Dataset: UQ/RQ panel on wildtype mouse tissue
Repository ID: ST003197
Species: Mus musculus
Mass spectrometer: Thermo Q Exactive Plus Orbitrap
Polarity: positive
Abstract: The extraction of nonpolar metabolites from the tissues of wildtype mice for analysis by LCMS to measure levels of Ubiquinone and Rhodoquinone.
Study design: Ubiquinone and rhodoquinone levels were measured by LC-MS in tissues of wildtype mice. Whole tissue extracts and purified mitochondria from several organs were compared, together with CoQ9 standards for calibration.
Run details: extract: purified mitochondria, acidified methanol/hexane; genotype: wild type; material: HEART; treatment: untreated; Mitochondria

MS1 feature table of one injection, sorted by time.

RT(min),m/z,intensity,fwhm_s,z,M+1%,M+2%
8.07,649.440,1.7e4,14,-,-,-
8.07,731.494,2.0e4,14,-,-,-
8.08,614.491,2.1e4,2,-,-,-
8.08,869.706,1.9e4,2,-,-,-
8.08,624.604,1.6e4,46,-,-,-
8.08,775.579,1.7e4,6,-,-,-
8.08,814.644,1.6e4,15,-,-,-
8.08,687.385,1.4e4,1,-,-,-
8.08,793.594,2.1e4,3,-,-,-
8.08,686.530,2.1e4,2,-,-,-
8.08,746.563,1.6e4,29,-,-,-
8.09,639.618,1.7e4,2,-,-,-
8.09,893.699,3.2e4,45,-,-,-
8.09,923.764,2.2e4,3,-,-,-
8.09,911.713,2.1e4,2,1,61,55
8.09,776.578,1.9e4,54,-,-,-
8.09,659.513,1.7e4,3,-,-,-
8.09,867.687,1.6e4,1,-,-,-
8.09,666.465,1.5e4,3,-,-,-
8.09,687.402,1.4e4,4,-,-,-
8.09,631.546,3.2e4,101,-,-,-
8.09,835.579,2.3e4,6,-,-,-
8.09,713.448,2.2e4,2,-,-,-
8.09,633.646,1.6e4,5,-,-,-
8.09,898.749,1.6e4,7,-,-,-
8.09,811.562,1.5e4,12,-,-,-
8.09,758.580,1.5e4,2,-,-,-
8.09,791.561,1.4e4,2,-,-,-
8.10,774.577,1.4e4,1,-,-,-
8.10,767.532,1.8e4,39,-,-,-
8.10,869.712,1.5e4,1,-,-,-
8.10,791.549,1.6e4,2,-,-,-
8.11,726.457,1.6e4,2,-,-,-
8.11,700.559,1.6e4,3,-,-,-
8.11,721.495,1.5e4,3,-,-,-
8.12,710.511,1.5e4,2,-,-,-
8.12,751.522,1.8e4,3,-,-,-
8.12,677.489,1.6e4,1,-,-,-
8.12,659.506,1.5e4,1,-,-,-
8.13,639.604,1.8e4,3,-,-,-
8.13,690.526,1.8e4,5,-,-,-
8.13,689.534,1.6e4,2,-,-,-
8.14,834.596,1.8e4,44,-,-,-
8.14,707.487,1.5e4,10,-,-,-
8.14,912.717,1.5e4,3,-,-,-
8.14,937.725,1.4e4,6,-,-,-
8.14,639.618,1.7e4,3,-,-,-
8.14,791.559,1.5e4,1,-,-,-
8.14,726.456,1.7e4,2,-,-,-
8.15,791.549,1.9e4,1,-,-,-
8.15,920.699,1.6e4,2,-,-,-
8.15,913.718,1.5e4,3,-,-,-
8.15,749.551,1.4e4,2,-,-,-
8.15,686.412,4.0e4,2,-,-,-
8.15,686.544,2.4e4,6,-,-,-
8.15,713.444,2.3e4,51,-,-,-
8.15,649.446,1.9e4,3,-,-,-
8.15,677.484,1.7e4,3,-,-,-
8.15,858.677,1.5e4,2,-,-,-
8.15,733.546,1.4e4,4,1,61,-
8.15,753.513,2.5e4,67,-,-,-
8.15,883.673,1.6e4,2,-,-,-
8.15,731.498,2.1e4,4,-,-,-
8.15,907.871,1.8e4,2,-,-,-
8.16,879.813,1.6e4,18,-,-,-
8.16,894.704,2.0e4,31,-,-,-
8.16,870.714,1.7e4,2,-,-,-
8.16,835.579,2.4e4,6,1,78,-
8.16,907.657,1.9e4,6,-,-,-
8.17,788.613,2.1e4,38,-,-,-
8.17,911.711,1.8e4,8,-,-,-
8.17,819.600,1.6e4,8,1,77,-
8.17,633.644,1.6e4,2,-,-,-
8.17,649.438,1.8e4,3,-,-,-
8.17,917.703,1.7e4,12,-,-,-
8.17,898.750,1.5e4,6,-,-,-
8.17,911.700,1.5e4,1,-,-,-
8.17,777.589,1.4e4,2,-,-,-
8.17,673.534,1.9e4,8,-,-,-
8.17,935.703,1.5e4,8,-,-,-
8.17,886.703,1.5e4,28,-,-,-
8.18,884.698,1.5e4,4,-,-,-
8.18,721.502,1.4e4,3,-,-,-
8.18,791.558,1.4e4,2,-,-,-
8.18,639.605,1.5e4,1,-,-,-
8.18,717.554,1.5e4,12,-,-,-
8.18,666.463,1.5e4,5,-,-,-
8.18,749.543,1.4e4,5,-,-,-
8.19,906.860,3.1e4,8,-,-,-
8.19,923.764,2.1e4,5,-,-,-
8.19,601.467,2.1e4,5,-,-,-
8.19,605.418,1.8e4,9,-,-,-
8.19,746.565,1.7e4,7,-,-,-
8.19,840.568,1.5e4,5,-,-,-
8.20,686.421,3.3e4,1,-,-,-
8.20,731.492,1.9e4,2,-,-,-
8.20,633.637,1.5e4,4,-,-,-
8.20,751.525,1.7e4,3,-,-,-
8.20,767.539,1.7e4,2,-,-,-
8.21,774.592,1.6e4,5,-,-,-
8.22,898.755,1.6e4,3,-,-,-
8.22,746.569,1.7e4,3,-,-,-
8.22,885.707,1.6e4,2,-,-,-
8.22,686.544,2.5e4,53,-,-,-
8.22,909.673,1.8e4,5,-,-,-
8.22,656.525,1.7e4,16,-,-,-
8.22,884.684,1.5e4,1,-,-,-
8.22,832.634,1.5e4,2,-,-,-
8.23,614.484,3.0e4,15,-,-,-
8.23,907.649,1.8e4,6,-,-,-
8.23,705.516,1.6e4,3,-,-,-
8.23,823.797,1.7e4,7,-,-,-
8.23,727.465,1.6e4,3,-,-,-
8.23,643.521,1.5e4,3,-,-,-
8.23,753.517,2.3e4,5,-,-,-
8.23,677.488,2.0e4,6,-,-,-
8.23,700.558,1.8e4,21,-,-,-
8.23,929.188,1.7e4,11,-,-,-
8.23,776.589,1.7e4,6,-,-,-
8.24,706.511,1.4e4,12,-,-,-
8.24,690.524,1.8e4,8,-,-,-
8.24,633.646,1.6e4,6,-,-,-
8.25,818.833,2.0e4,11,-,-,-
8.25,834.595,1.8e4,3,-,-,-
8.25,746.560,1.6e4,2,-,-,-
8.25,869.703,2.4e4,15,-,-,-
8.25,605.411,1.9e4,2,-,-,-
8.25,649.445,1.8e4,3,-,-,-
8.25,689.522,1.8e4,2,-,-,-
8.25,726.454,1.8e4,6,-,-,-
8.25,727.458,1.4e4,1,-,-,-
8.26,682.485,2.2e4,10,-,-,-
8.26,791.553,1.7e4,4,-,-,-
8.26,949.284,2.0e4,10,1,81,-
8.26,878.829,1.9e4,3,-,-,-
8.26,730.550,1.8e4,1,-,-,-
8.26,710.506,1.8e4,10,-,-,-
8.26,601.463,1.6e4,1,-,-,-
8.27,823.785,1.8e4,2,-,-,-
8.27,930.861,3.0e4,10,-,-,-
8.27,751.530,1.9e4,5,-,-,-
8.27,793.600,2.2e4,8,-,-,-
8.27,605.532,1.8e4,12,-,-,-
8.27,927.188,1.7e4,11,-,-,-
8.27,854.579,1.7e4,5,-,-,-
8.27,911.697,1.6e4,2,-,-,-
8.27,819.595,1.5e4,4,-,-,-
8.27,884.686,1.5e4,5,-,-,-
8.27,898.743,1.4e4,6,-,-,-
8.27,701.408,2.9e4,9,-,-,-
8.27,774.451,2.7e4,7,-,-,-
8.27,835.578,2.5e4,12,-,-,-
8.27,922.733,2.2e4,40,-,-,-
8.27,863.618,2.1e4,15,-,-,-
8.27,880.622,2.0e4,12,-,-,-
8.27,948.282,2.0e4,10,-,-,-
8.27,659.514,1.7e4,10,-,-,-
8.27,928.191,1.6e4,9,-,-,-
8.27,898.759,1.6e4,2,-,-,-
8.27,727.466,1.5e4,3,-,-,-
8.27,639.616,1.4e4,1,-,-,-
8.28,818.471,1.7e4,25,-,-,-
8.28,832.644,1.6e4,2,-,-,-
8.28,956.878,1.7e4,4,-,-,-
8.28,669.426,2.9e4,18,-,-,-
8.28,649.436,1.8e4,4,-,-,-
8.28,690.527,1.7e4,5,-,-,-
8.29,686.416,4.0e4,6,-,-,-
8.29,666.467,1.9e4,14,-,-,-
8.29,617.470,1.7e4,88,-,-,-
8.29,804.604,1.6e4,10,-,-,-
8.29,648.476,1.5e4,3,-,-,-
8.29,748.553,2.3e4,20,-,-,-
8.29,733.550,1.6e4,6,1,56,-
8.29,952.797,1.5e4,2,-,-,-
8.29,917.714,1.7e4,2,-,-,-
8.29,726.453,1.7e4,4,-,-,-
8.30,707.491,1.5e4,8,-,-,-
8.30,601.471,2.2e4,11,-,-,-
8.30,931.863,2.1e4,7,-,-,-
8.30,767.531,2.0e4,13,-,-,-
8.30,811.558,1.4e4,7,-,-,-
8.31,673.535,1.9e4,8,-,-,-
8.31,792.586,2.4e4,12,-,-,-
8.31,762.562,1.5e4,26,-,-,-
8.31,854.582,1.7e4,1,-,-,-
8.31,777.596,1.7e4,6,-,-,-
8.32,689.530,1.8e4,14,-,-,-
8.32,923.762,1.6e4,3,-,-,-
8.32,793.595,2.0e4,1,-,-,-
8.32,717.555,1.5e4,7,-,-,-
8.33,753.515,2.2e4,2,-,-,-
8.33,926.779,2.1e4,1,-,-,-
8.33,911.711,1.7e4,3,-,-,-
8.33,917.710,1.4e4,2,-,-,-
8.33,891.670,1.4e4,5,-,-,-
8.33,879.620,2.6e4,15,-,-,-
8.33,730.562,2.3e4,13,-,-,-
8.33,744.580,2.0e4,16,-,-,-
8.33,629.504,2.0e4,18,-,-,-
